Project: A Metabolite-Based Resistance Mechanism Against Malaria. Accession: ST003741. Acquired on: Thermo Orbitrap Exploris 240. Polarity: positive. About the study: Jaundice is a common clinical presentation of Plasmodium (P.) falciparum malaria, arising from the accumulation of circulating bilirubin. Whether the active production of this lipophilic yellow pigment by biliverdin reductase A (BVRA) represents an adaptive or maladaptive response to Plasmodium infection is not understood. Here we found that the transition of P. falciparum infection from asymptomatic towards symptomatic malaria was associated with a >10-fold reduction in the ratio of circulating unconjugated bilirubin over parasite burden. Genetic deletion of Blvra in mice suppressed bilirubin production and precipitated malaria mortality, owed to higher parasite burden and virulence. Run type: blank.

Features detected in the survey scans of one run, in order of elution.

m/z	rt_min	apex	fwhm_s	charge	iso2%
268.1036	5.25	1.3e4	17	-	-
312.3254	5.25	9.8e3	10	-	-
243.2062	5.28	1.2e4	29	-	-
255.2062	5.28	9.7e3	7	-	-
393.3383	5.30	6.1e4	18	-	-
202.9984	5.33	1.0e4	18	-	-
398.2741	5.36	1.3e4	31	-	-
102.0547	5.36	1.2e4	30	-	-
207.1587	5.38	1.1e4	39	-	-
284.3306	5.39	1.2e4	17	-	-
351.3291	5.39	1.1e4	76	-	-
357.2390	5.39	1.1e4	63	-	-
197.1281	5.39	1.0e4	16	-	-
232.1651	5.41	1.0e4	14	-	-
223.2164	5.42	1.1e4	16	-	-
161.1281	5.42	1.0e4	5	-	-
194.8544	5.44	1.6e4	36	-	-
345.1331	5.48	1.7e4	63	-	-
137.0455	5.48	9.8e3	15	-	-
181.9879	5.50	2.1e4	335	-	-
332.3183	5.50	2.1e4	37	-	-
410.3468	5.50	1.2e4	25	-	-
371.2545	5.50	9.7e3	7	-	-
243.2790	5.51	2.3e4	36	-	-
139.9144	5.51	1.3e4	34	-	-
286.2484	5.51	1.1e4	24	-	-
255.2063	5.51	9.6e3	11	-	-
546.3731	5.53	1.2e4	39	-	-
209.2008	5.53	1.2e4	62	-	-
496.3836	5.53	1.2e4	18	-	-
316.2113	5.53	1.1e4	56	-	-
116.0816	5.54	1.5e4	13	-	-
388.3162	5.56	6.7e4	72	-	-
584.9316	5.56	9.9e3	14	-	-
112.8954	5.58	2.1e4	38	-	-
291.0835	5.58	1.4e4	41	-	-
279.9974	5.59	1.6e4	14	-	-
709.4957	5.59	1.2e4	17	-	-
223.2164	5.59	1.1e4	6	-	-
284.0656	5.59	1.0e4	13	-	-
196.1440	5.59	1.0e4	19	-	-
127.1227	5.59	9.8e3	6	-	-
138.1218	5.61	2.8e4	17	-	-
273.0394	5.61	1.8e4	13	-	-
141.1230	5.61	1.2e4	19	-	-
272.0415	5.61	1.2e4	15	-	-
74.0865	5.61	1.1e4	12	-	-
403.2907	5.61	1.0e4	11	-	-
243.0392	5.61	9.6e3	8	-	-
332.3183	5.62	1.8e4	53	-	-
91.1066	5.62	1.7e4	18	-	-
385.9907	5.62	1.0e4	10	-	-
368.2191	5.64	2.6e4	25	-	-
229.2715	5.64	1.0e4	59	-	-
241.0438	5.65	2.1e4	16	-	-
278.9996	5.65	1.4e4	12	-	-
245.1855	5.65	1.3e4	18	-	-
161.1281	5.65	1.1e4	13	-	-
356.3265	5.67	1.2e4	40	-	-
371.2546	5.67	1.0e4	7	-	-
312.2528	5.67	1.0e4	8	-	-
144.1016	5.68	7.4e4	22	-	-
332.3199	5.68	1.7e4	21	-	-
155.1176	5.68	1.0e4	10	-	-
248.1429	5.70	1.1e4	20	-	-
96.9215	5.75	9.6e3	9	-	-
230.2474	5.76	1.1e4	73	-	-
664.4556	5.78	1.2e4	17	-	-
688.5191	5.79	1.1e4	9	-	-
333.2993	5.79	1.1e4	43	-	-
271.8526	5.81	1.4e4	26	3	-
348.3253	5.82	1.0e4	10	-	-
284.3307	5.84	1.2e4	30	-	-
101.0594	5.84	1.0e4	53	-	-
315.1562	5.85	1.4e4	66	-	-
354.2480	5.85	1.1e4	22	-	-
291.2525	5.85	1.0e4	9	-	-
79.9895	5.87	2.8e4	113	-	-
127.0724	5.87	1.4e4	63	-	-
237.9449	5.87	9.7e3	12	-	-
156.1128	5.88	2.7e4	54	-	-
183.1124	5.88	1.4e4	142	-	-
185.1281	5.88	1.4e4	69	-	-
260.1259	5.88	1.1e4	31	-	-
76.0755	5.90	3.9e4	14	-	-
189.0520	5.90	2.9e4	59	-	-
222.1121	5.90	2.0e4	23	-	-
183.0988	5.90	9.6e3	9	-	-
109.0758	5.92	1.1e4	15	-	-
187.1073	5.92	1.1e4	32	-	-
314.8537	5.93	1.3e4	25	-	-
425.2866	5.93	1.1e4	18	-	-
157.1696	5.93	1.0e4	25	-	-
243.2063	5.93	9.8e3	18	-	-
73.0759	5.95	3.8e4	244	-	-
210.1121	5.95	3.2e4	201	-	-
274.1645	5.95	1.0e4	11	-	-
541.4493	5.95	1.0e4	33	-	-
322.8867	5.95	1.0e4	47	-	-
366.8193	5.95	9.9e3	23	-	-
376.3245	5.95	9.8e3	17	-	-
367.8173	5.96	1.2e4	59	-	-
316.8508	5.98	1.1e4	19	-	-
269.2583	5.99	1.1e4	9	-	-
342.2475	5.99	1.1e4	14	-	-
146.1537	5.99	1.1e4	13	-	-
81.0445	6.01	1.1e4	53	-	-
114.1275	6.01	1.0e4	16	-	-
166.1071	6.01	1.0e4	15	-	-
296.1698	6.02	1.1e4	38	-	-
446.2586	6.02	1.1e4	23	-	-
324.8825	6.04	3.7e4	79	-	-
323.8847	6.05	3.6e4	77	-	-
313.8560	6.05	1.1e4	26	-	-
199.9986	6.07	1.3e4	119	-	-
202.9983	6.10	1.2e4	41	-	-
326.8794	6.12	1.5e4	77	-	-
332.3178	6.13	2.0e4	24	-	-
447.3421	6.13	1.3e4	63	-	-
182.9847	6.15	1.0e4	13	-	-
153.0907	6.15	9.6e3	16	-	-
664.4555	6.18	1.1e4	25	-	-
398.2740	6.21	9.7e3	8	-	-
109.0630	6.22	4.6e4	13	-	-
212.1059	6.22	2.9e4	19	-	-
401.9462	6.22	1.9e4	9	-	-
157.0712	6.22	1.4e4	13	-	-
76.0940	6.22	1.3e4	22	-	-
354.2479	6.22	1.2e4	62	-	-
156.0676	6.22	1.1e4	12	-	-
330.2634	6.22	1.0e4	21	-	-
183.0197	6.24	1.4e4	153	-	-
226.1215	6.24	1.1e4	25	-	-
268.1749	6.24	1.0e4	13	-	-
60.0555	6.25	5.4e4	10	-	-
155.0748	6.25	3.0e4	11	-	-
253.0179	6.25	2.7e4	8	-	-
392.9152	6.25	1.2e4	14	-	-
440.3572	6.25	1.1e4	38	-	-
286.9217	6.25	1.1e4	6	-	-
352.3200	6.25	1.0e4	9	-	-
158.0676	6.27	6.9e4	11	-	-
155.0685	6.27	5.6e4	13	-	-
257.9968	6.27	4.8e4	13	-	-
258.9947	6.27	2.3e4	11	-	-
259.9922	6.27	1.9e4	14	-	-
296.9504	6.27	1.9e4	11	-	-
247.9680	6.27	1.7e4	12	-	-
389.3115	6.27	1.2e4	7	-	-
352.2322	6.27	1.2e4	28	-	-
168.0685	6.28	5.7e4	117	-	-
254.0157	6.28	5.3e4	13	-	-
402.9438	6.28	1.8e4	15	-	-
248.9659	6.28	1.7e4	16	-	-
280.9766	6.28	1.3e4	11	-	-
497.4232	6.28	1.3e4	99	-	-
204.0871	6.28	1.3e4	56	-	-
709.5133	6.28	1.3e4	39	-	-
702.5344	6.28	1.2e4	28	-	-
253.1277	6.28	1.1e4	30	-	-
60.0636	6.32	1.5e4	116	-	-
217.1906	6.33	1.0e4	24	-	-
132.0653	6.33	9.8e3	9	-	-
332.3175	6.38	1.8e4	30	-	-
312.2374	6.38	1.4e4	113	-	-
271.8526	6.38	1.2e4	29	-	-
333.9134	6.39	7.5e4	103	-	-
163.1325	6.39	1.1e4	54	-	-
146.1173	6.41	3.7e4	11	-	-
546.3731	6.41	1.1e4	20	-	-
197.1281	6.41	1.1e4	9	-	-
254.8807	6.41	9.8e3	6	-	-
335.9088	6.42	2.9e4	102	-	-
98.0598	6.44	1.1e4	13	-	-
314.8537	6.45	1.2e4	41	-	-
293.8846	6.47	1.8e4	77	-	-
291.8890	6.47	1.4e4	97	-	-
225.1594	6.47	1.0e4	24	-	-
178.0351	6.48	9.6e3	10	-	-
258.1695	6.51	9.7e3	6	-	-
187.1073	6.53	1.0e4	33	-	-
147.1125	6.55	1.1e4	24	-	-
346.2219	6.55	9.8e3	6	-	-
206.1899	6.56	9.9e3	61	-	-
289.1406	6.58	1.0e4	7	-	-
292.8869	6.59	2.8e4	76	-	-
376.8481	6.59	1.4e4	65	-	-
146.0921	6.61	1.8e4	6	-	-
366.8193	6.61	1.1e4	9	-	-
112.0503	6.64	1.0e4	79	-	-
601.4702	6.64	1.0e4	29	-	-
377.8459	6.67	1.7e4	79	-	-
365.3448	6.67	1.4e4	123	-	-
385.2982	6.67	9.9e3	31	-	-
394.3417	6.68	2.6e4	84	-	-
325.8807	6.68	1.9e4	81	-	-
328.1958	6.68	1.3e4	43	-	-
309.9134	6.70	1.3e4	86	-	-
226.0117	6.71	8.1e4	751	-	-
285.9080	6.71	3.3e4	97	-	-
